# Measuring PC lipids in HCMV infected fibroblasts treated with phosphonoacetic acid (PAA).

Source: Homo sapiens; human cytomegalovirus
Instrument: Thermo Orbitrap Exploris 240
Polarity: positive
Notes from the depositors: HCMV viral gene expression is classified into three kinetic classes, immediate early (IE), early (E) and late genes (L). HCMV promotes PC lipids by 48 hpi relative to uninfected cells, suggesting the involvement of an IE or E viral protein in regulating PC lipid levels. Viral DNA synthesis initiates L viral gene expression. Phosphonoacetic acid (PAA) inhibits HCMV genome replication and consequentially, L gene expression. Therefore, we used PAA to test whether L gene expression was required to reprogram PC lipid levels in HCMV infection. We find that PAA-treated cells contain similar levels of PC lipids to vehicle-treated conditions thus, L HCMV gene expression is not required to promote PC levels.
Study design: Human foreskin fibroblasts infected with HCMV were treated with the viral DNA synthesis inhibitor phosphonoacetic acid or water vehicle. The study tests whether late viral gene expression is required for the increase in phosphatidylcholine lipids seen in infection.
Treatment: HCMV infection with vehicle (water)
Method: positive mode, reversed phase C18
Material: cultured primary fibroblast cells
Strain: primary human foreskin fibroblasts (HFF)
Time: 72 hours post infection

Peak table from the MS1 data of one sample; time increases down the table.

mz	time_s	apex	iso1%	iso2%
724.5341	1162	1.0e5	-	-
561.4339	1163	9.8e4	-	-
550.2597	1163	7.6e4	-	-
476.3733	1164	7.4e4	-	-
352.8975	1164	7.3e4	-	-
907.2600	1165	8.0e4	-	-
300.0722	1165	7.7e4	-	-
451.3753	1165	7.0e4	-	-
705.4206	1167	8.5e4	-	-
240.2323	1169	1.1e5	-	-
221.1172	1169	8.8e4	-	-
820.5209	1169	7.1e4	-	-
298.2112	1169	7.1e4	-	-
536.1650	1169	6.9e4	-	-
512.4154	1170	9.9e4	-	-
237.1961	1170	7.7e4	-	-
422.3265	1171	8.8e4	-	-
596.6085	1173	8.2e4	-	-
220.2060	1174	7.8e4	-	-
468.3890	1175	1.0e5	-	-
727.5053	1175	7.2e4	-	-
908.2579	1175	7.1e4	-	-
210.1852	1175	7.0e4	-	-
546.4516	1176	1.5e5	-	-
544.1374	1176	9.6e4	-	-
200.2009	1177	6.6e5	-	-
738.5495	1177	7.6e4	-	-
680.7029	1177	6.9e4	-	-
753.5682	1178	1.0e5	-	-
485.4674	1178	1.0e5	-	-
520.4358	1179	1.0e5	-	-
468.0052	1179	7.3e4	-	-
624.2359	1180	1.2e5	-	-
533.4392	1180	1.0e5	-	-
379.9165	1180	8.5e4	-	-
363.9441	1180	7.3e4	-	-
238.1025	1181	8.1e4	-	-
262.0504	1181	7.7e4	-	-
577.4207	1182	1.1e5	-	-
872.6507	1182	1.1e5	-	-
207.1856	1182	7.1e4	-	-
574.4464	1183	8.4e4	-	-
665.4600	1184	1.4e5	-	-
467.4935	1184	1.1e5	-	-
707.4910	1184	7.9e4	-	-
438.3786	1184	7.3e4	-	-
252.2070	1184	7.1e4	-	-
240.2322	1184	1.1e5	-	-
352.8977	1184	8.9e4	-	-
257.1821	1184	7.0e4	-	-
473.4394	1186	1.1e5	-	-
394.3467	1186	8.1e4	-	-
699.2558	1186	8.0e4	-	-
389.2686	1186	7.2e4	-	-
249.1848	1186	7.0e4	-	-
906.2589	1187	8.9e4	-	-
298.2113	1188	8.6e4	-	-
304.2286	1190	7.5e4	-	-
547.4182	1190	7.2e4	-	-
531.8526	1191	8.1e4	-	-
338.2842	1192	1.3e5	-	-
444.4047	1193	9.5e4	-	-
691.4049	1193	9.5e4	-	-
561.4340	1193	8.5e4	-	-
719.4361	1194	9.3e4	-	-
702.8634	1194	8.4e4	-	-
213.2042	1195	6.9e4	-	-
614.4832	1196	9.2e4	-	-
556.2548	1196	7.1e4	-	-
705.4204	1197	1.2e5	-	-
835.2393	1197	9.7e4	-	-
458.4203	1198	1.5e5	-	-
208.2060	1198	8.5e4	-	-
298.2113	1198	7.4e4	-	-
448.3419	1199	1.1e5	-	-
908.2580	1199	7.3e4	-	-
700.2533	1200	6.9e4	-	-
815.5845	1202	7.1e4	-	-
626.2820	1203	9.9e4	-	-
724.5335	1203	7.1e4	-	-
610.6246	1203	7.1e4	-	-
532.3994	1204	1.9e5	-	-
496.4199	1204	9.0e4	-	-
352.8975	1204	7.7e4	-	-
530.4202	1205	8.1e4	-	-
575.1750	1205	7.9e4	-	-
800.5941	1205	7.6e4	-	-
687.2014	1205	7.0e4	-	-
531.8527	1206	7.4e4	-	-
561.1592	1207	6.9e4	-	-
453.3667	1209	1.1e5	-	-
536.1653	1209	9.1e4	-	-
593.5977	1209	9.0e4	-	-
707.4908	1209	8.4e4	-	-
438.3787	1209	7.8e4	-	-
544.1375	1210	1.0e5	-	-
207.1856	1210	9.7e4	-	-
237.1961	1210	7.8e4	-	-
559.4936	1211	9.8e4	-	-
738.5498	1211	8.4e4	-	-
238.1025	1212	8.6e4	-	-
545.4391	1213	7.1e4	-	-
419.3157	1214	9.8e4	-	-
574.4463	1214	7.2e4	-	-
906.2587	1215	9.8e4	-	-
234.1853	1215	7.6e4	-	-
804.6040	1215	7.1e4	-	-
507.3872	1216	2.8e5	-	-
726.5021	1216	1.0e5	-	-
558.4515	1216	8.5e4	-	-
820.5214	1217	1.1e5	-	-
779.5571	1218	7.3e4	-	-
468.0050	1219	8.2e4	-	-
907.2604	1219	8.1e4	-	-
479.8934	1220	9.0e4	-	-
574.4463	1221	8.6e4	-	-
431.2377	1222	7.4e4	-	-
687.2013	1223	7.8e4	-	-
614.4835	1223	7.3e4	-	-
225.2092	1226	1.5e5	-	-
518.3835	1226	1.4e5	-	-
550.2590	1226	9.6e4	-	-
295.9565	1226	7.1e4	-	-
453.3666	1227	9.8e4	-	-
724.5342	1227	7.9e4	-	-
612.1825	1228	8.4e4	-	-
236.1725	1229	1.1e5	-	-
249.1849	1230	8.2e4	-	-
510.0520	1231	1.3e5	-	-
304.2287	1231	7.9e4	-	-
352.8975	1231	7.0e4	-	-
658.5101	1232	7.3e4	-	-
482.8913	1232	7.2e4	-	-
610.6242	1232	6.9e4	-	-
248.0255	1233	8.7e4	-	-
680.7028	1234	1.1e5	-	-
561.4340	1234	8.4e4	-	-
687.2008	1235	9.3e4	-	-
700.2528	1235	8.5e4	-	-
379.0139	1235	8.5e4	-	-
237.1961	1235	7.5e4	-	-
285.1539	1236	2.1e5	-	-
596.6086	1236	9.9e4	-	-
719.4363	1237	1.1e5	-	-
556.4415	1239	7.6e4	-	-
724.5344	1240	7.7e4	-	-
212.2009	1241	4.8e5	-	-
530.8691	1241	7.5e4	-	-
641.8872	1241	7.3e4	-	-
274.2740	1242	8.4e4	-	-
266.2227	1242	7.8e4	-	-
467.8368	1243	2.4e5	-	-
593.5977	1243	8.9e4	-	-
862.6471	1243	8.4e4	-	-
560.4306	1245	1.7e5	-	-
872.6507	1245	1.1e5	-	-
906.2594	1245	1.0e5	-	-
467.3821	1245	8.4e4	-	-
221.1172	1245	8.3e4	-	-
520.4358	1245	8.0e4	-	-
545.4394	1245	7.8e4	-	-
611.1847	1246	1.1e5	-	-
306.2904	1246	8.6e4	-	-
459.4235	1246	7.1e4	-	-
234.1852	1247	7.7e4	-	-
533.4026	1247	7.6e4	-	-
687.2021	1248	8.3e4	-	-
408.7876	1249	9.2e4	-	-
907.2600	1249	9.0e4	-	-
379.9166	1250	9.5e4	-	-
512.4153	1251	7.9e4	-	-
724.5337	1253	7.0e4	-	-
733.4521	1254	8.4e4	-	-
473.4395	1254	7.1e4	-	-
738.5494	1255	8.9e4	-	-
476.3734	1255	7.3e4	-	-
530.8689	1256	8.4e4	-	-
298.2112	1256	7.2e4	-	-
779.5582	1257	7.8e4	-	-
211.1935	1257	7.8e4	-	-
422.8395	1257	7.3e4	-	-
438.3785	1259	7.1e4	-	-
712.4861	1260	1.0e5	-	-
691.4048	1260	1.0e5	-	-
593.5978	1260	9.4e4	-	-
451.3752	1260	7.1e4	-	-
295.9566	1261	6.9e4	-	-
303.2253	1263	4.3e5	-	-
289.2096	1263	2.4e5	-	-
574.4463	1263	8.6e4	-	-
530.4201	1263	8.1e4	-	-
223.1805	1263	7.5e4	-	-
520.4360	1263	7.1e4	-	-
610.6244	1264	7.6e4	-	-
248.0253	1264	1.4e5	-	-
611.1842	1264	6.9e4	-	-
614.4834	1265	8.0e4	-	-
234.1852	1265	7.3e4	-	-
724.5340	1266	8.5e4	-	-
462.3580	1268	6.8e4	-	-
596.6086	1269	8.4e4	-	-
300.0721	1271	9.0e4	-	-
362.9264	1271	8.0e4	-	-
712.4863	1271	7.2e4	-	-
556.4419	1272	9.3e4	-	-
540.4468	1274	8.6e4	-	-
624.2358	1275	1.0e5	-	-
908.2591	1275	8.7e4	-	-
550.2591	1275	8.0e4	-	-
489.3126	1276	7.0e4	-	-
306.2903	1278	1.2e5	-	-
654.3134	1278	1.2e5	-	-
237.1961	1278	9.2e4	-	-
610.6244	1278	8.8e4	-	-
216.1958	1278	8.6e4	-	-
687.2015	1278	7.7e4	-	-
593.5977	1278	7.4e4	-	-
252.2070	1279	8.4e4	-	-
694.7189	1280	1.1e5	-	-
562.4466	1280	1.1e5	-	-
581.8298	1280	9.0e4	-	-
352.8976	1280	7.8e4	-	-
545.4390	1280	7.0e4	-	-
533.4026	1281	7.0e4	-	-
447.3467	1282	9.9e4	-	-
511.8471	1283	2.1e5	-	-
521.7722	1283	1.8e5	-	-
476.3731	1283	7.4e4	-	-
496.4199	1284	8.7e4	-	-
907.2595	1285	9.8e4	-	-
221.1172	1287	9.7e4	-	-
862.6469	1287	7.3e4	-	-
295.9564	1287	7.0e4	-	-
214.2165	1288	3.2e5	21	-
467.4936	1288	8.6e4	-	-
573.8998	1290	2.1e5	-	-
531.8528	1290	1.5e5	-	-
453.7849	1290	1.5e5	-	-
804.6047	1290	8.1e4	-	-
738.5499	1290	8.8e4	-	-
237.1961	1290	8.4e4	-	-
312.3261	1291	1.0e5	-	-
479.8935	1291	9.6e4	-	-
422.8393	1291	7.6e4	-	-
614.4831	1292	9.9e4	-	-
596.6085	1292	7.3e4	-	-
262.1518	1292	7.3e4	-	-
240.2322	1293	8.2e4	-	-
470.8115	1294	2.3e5	-	-
228.2321	1294	2.0e5	-	-
438.3785	1294	7.6e4	-	-
719.4364	1294	7.5e4	-	-
213.2042	1294	7.2e4	-	-
467.3823	1295	8.1e4	-	-
533.4392	1296	1.1e5	-	-
520.4356	1296	7.9e4	-	-
481.8890	1297	3.9e5	-	-
871.6475	1297	2.1e5	-	-
468.3889	1298	1.1e5	-	-
444.4047	1298	9.6e4	-	-
533.4030	1298	7.1e4	-	-
535.8243	1299	1.3e5	-	-
596.6088	1299	8.9e4	-	-
363.7898	1299	8.1e4	-	-
574.4463	1299	7.6e4	-	-
220.2060	1299	7.0e4	-	-
481.3983	1300	1.9e5	-	-
520.3993	1300	1.9e5	-	-
820.5214	1300	1.1e5	-	-
453.4777	1300	8.9e4	-	-
558.4515	1300	7.4e4	-	-
451.3753	1300	7.1e4	-	-
547.4180	1301	9.7e4	-	-
577.4206	1301	9.5e4	-	-
691.4049	1301	8.7e4	-	-
779.5565	1301	7.3e4	-	-
234.1852	1301	7.0e4	-	-
512.4154	1302	8.8e4	-	-
513.8423	1303	8.3e5	-	-
589.7596	1303	1.0e5	-	-
217.1070	1303	7.4e4	-	-
452.3942	1304	7.3e4	-	-
611.1845	1305	1.2e5	-	-
471.7956	1306	1.4e5	-	-
408.7876	1306	1.3e5	-	-
559.4938	1306	8.8e4	-	-
862.6473	1306	8.4e4	-	-
626.2823	1306	7.6e4	-	-
738.5499	1306	7.6e4	-	-
324.2467	1307	1.2e5	-	-
514.8447	1308	1.7e5	-	-
310.2311	1310	6.3e5	25	-
432.2801	1310	2.0e5	-	-
707.4909	1310	9.1e4	-	-
266.2226	1310	8.6e4	-	-
512.4152	1310	8.2e4	-	-
496.4197	1310	7.9e4	-	-
476.3065	1311	4.9e5	25	-
592.3534	1311	1.3e5	-	-
1025.6245	1311	1.1e5	-	-
1068.6469	1311	1.1e5	76	-
1024.6207	1311	1.1e5	-	-
469.2957	1311	9.7e4	-	-
980.5935	1311	7.9e4	-	-
832.5054	1311	7.8e4	-	-
564.3589	1312	8.8e5	29	-
520.3326	1312	7.6e5	23	-
543.3399	1312	1.5e5	-	-
876.5316	1312	1.3e5	-	-
680.4062	1312	1.2e5	-	-
556.4417	1312	7.6e4	-	-
540.4470	1312	7.3e4	-	-
608.3850	1313	7.7e5	29	-
636.3799	1313	1.8e5	-	-
1112.6728	1313	1.7e5	-	-
587.3660	1313	1.5e5	-	-
964.5840	1313	1.2e5	-	-
491.3086	1313	1.2e5	-	-
578.3381	1313	8.3e4	-	-
622.3640	1313	8.2e4	-	-
652.4113	1314	6.0e5	35	11
565.8549	1314	1.2e5	-	-
549.4159	1314	8.4e4	-	-
207.1856	1314	8.0e4	-	-
1156.6990	1314	7.2e4	-	-
513.3215	1314	7.0e4	-	-
696.4378	1315	3.5e5	39	-
631.3926	1315	7.9e4	-	-
740.4637	1316	2.3e5	44	-
535.3350	1316	8.7e4	-	-
352.8975	1317	8.4e4	-	-
379.9164	1317	7.8e4	-	-
784.4899	1318	2.5e5	41	-
828.5158	1318	1.7e5	54	-
872.5421	1318	1.3e5	48	-
760.8224	1318	9.7e4	-	-
365.1054	1318	1.6e5	-	-
295.9565	1318	1.3e5	-	-
445.2883	1318	1.2e5	-	-
916.5684	1318	1.1e5	-	-
515.8911	1318	9.8e4	-	-
974.8130	1318	9.2e4	-	-
423.2751	1318	8.7e4	50	-
718.8372	1318	8.2e4	-	-
467.3013	1319	2.0e5	45	-
838.8380	1319	1.6e5	-	-
489.8162	1319	1.1e5	-	-
582.8623	1319	1.0e5	-	-
651.8664	1319	8.8e4	-	-
362.9262	1320	4.0e5	-	-
702.8634	1320	2.9e5	-	-
498.9009	1320	2.4e5	-	-
497.3815	1320	1.1e5	36	-
896.7974	1320	7.6e4	-	-
294.9388	1321	5.2e5	9	-
566.8883	1321	3.8e5	-	-
634.8758	1321	3.2e5	-	-
511.3273	1321	2.6e5	42	-
279.0933	1321	2.0e5	-	-
906.8253	1321	1.4e5	-	-
960.5951	1321	8.4e4	-	-
1004.6212	1321	7.7e4	47	-
226.9515	1322	2.6e5	-	-
770.8508	1322	2.2e5	-	-
624.8473	1322	1.2e5	-	-
556.8598	1322	1.2e5	-	-
692.8349	1322	1.0e5	-	-
650.8497	1322	9.6e4	-	-
608.8766	1322	7.9e4	-	-
533.3404	1323	2.3e5	64	-
489.3142	1323	2.0e5	16	-
431.2371	1323	1.4e5	36	-
399.1777	1323	7.3e4	-	-
583.8790	1323	7.1e4	-	-
488.8723	1323	7.0e4	-	-
262.0503	1325	2.1e5	-	-
555.3536	1325	2.1e5	56	-
393.0658	1325	2.1e5	-	-
621.3930	1325	2.0e5	-	-
379.0138	1325	1.9e5	-	-
514.8450	1325	1.6e5	-	-
509.8487	1325	8.6e4	-	-
514.8751	1325	7.0e4	-	-
577.3667	1326	2.2e5	59	-
310.9128	1326	1.2e5	-	-
599.3798	1327	1.9e5	65	-
378.9002	1328	8.7e4	-	-
643.4060	1329	1.8e5	52	-
687.4323	1329	1.3e5	65	-
790.5594	1329	9.3e4	-	-
621.8948	1330	8.7e4	52	-
665.4192	1331	1.4e5	70	-
323.9654	1334	7.6e4	-	-
216.1958	1337	9.8e4	-	-
230.2114	1342	8.0e4	-	-
306.8517	1347	7.4e4	-	-
760.5853	1351	2.1e5	50	-
786.6009	1351	9.8e4	53	-
513.8425	1362	2.6e5	13	-
467.8368	1362	1.4e5	-	-
